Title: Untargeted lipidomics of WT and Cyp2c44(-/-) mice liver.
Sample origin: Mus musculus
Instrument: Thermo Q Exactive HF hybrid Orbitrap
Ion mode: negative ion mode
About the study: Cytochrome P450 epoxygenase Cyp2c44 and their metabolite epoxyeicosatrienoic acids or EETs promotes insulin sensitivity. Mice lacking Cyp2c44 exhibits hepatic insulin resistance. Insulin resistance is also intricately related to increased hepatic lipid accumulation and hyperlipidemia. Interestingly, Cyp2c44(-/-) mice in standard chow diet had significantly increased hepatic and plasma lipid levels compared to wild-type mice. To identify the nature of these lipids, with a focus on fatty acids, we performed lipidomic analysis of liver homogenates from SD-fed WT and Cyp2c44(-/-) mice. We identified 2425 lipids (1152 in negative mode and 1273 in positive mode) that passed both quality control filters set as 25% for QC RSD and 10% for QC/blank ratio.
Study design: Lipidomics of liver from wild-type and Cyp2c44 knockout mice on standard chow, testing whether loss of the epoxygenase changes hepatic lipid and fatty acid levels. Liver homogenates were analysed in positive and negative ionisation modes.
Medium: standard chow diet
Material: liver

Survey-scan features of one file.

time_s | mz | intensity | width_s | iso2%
228 | 331.2048 | 1.8e5 | 9 | -
228 | 591.4633 | 1.6e5 | 7 | -
228 | 440.1513 | 1.5e5 | 12 | -
228 | 554.2885 | 1.4e5 | 7 | -
230 | 317.2128 | 5.1e5 | 14 | -
230 | 578.2888 | 1.9e5 | 8 | -
230 | 241.1812 | 1.4e5 | 8 | -
231 | 555.2728 | 4.0e5 | 7 | -
231 | 588.3305 | 2.4e5 | 7 | -
231 | 485.3279 | 2.2e5 | 8 | -
231 | 379.2061 | 1.6e5 | 6 | -
233 | 315.1972 | 1.3e5 | 6 | -
233 | 457.2221 | 9.3e4 | 9 | -
234 | 355.2861 | 6.9e5 | 12 | -
234 | 291.1971 | 1.4e5 | 7 | -
234 | 301.2180 | 1.3e5 | 12 | -
234 | 353.2003 | 1.2e5 | 5 | -
234 | 460.3289 | 1.2e5 | 12 | -
235 | 381.3015 | 2.5e5 | 7 | -
235 | 221.1548 | 2.4e5 | 8 | -
235 | 522.2625 | 1.4e5 | 8 | -
235 | 530.2883 | 9.6e4 | 5 | -
235 | 497.3127 | 9.4e4 | 32 | -
235 | 329.1250 | 9.3e4 | 91 | -
236 | 361.2391 | 1.1e6 | 7 | -
236 | 862.5613 | 1.1e6 | 5 | 17
236 | 612.6089 | 4.8e5 | 6 | -
236 | 507.2732 | 4.6e5 | 7 | -
236 | 341.2338 | 4.5e5 | 8 | -
236 | 483.3336 | 2.7e5 | 34 | -
236 | 416.2926 | 1.9e5 | 7 | -
236 | 354.2737 | 1.9e5 | 15 | -
236 | 886.5601 | 1.6e5 | 5 | -
236 | 453.3226 | 1.6e5 | 82 | -
236 | 395.2805 | 1.2e5 | 15 | -
236 | 411.2758 | 1.1e5 | 34 | -
236 | 371.2442 | 9.2e4 | 14 | -
237 | 680.3182 | 1.2e6 | 8 | 8
237 | 602.3025 | 6.4e5 | 7 | 36
237 | 552.3100 | 6.3e5 | 7 | -
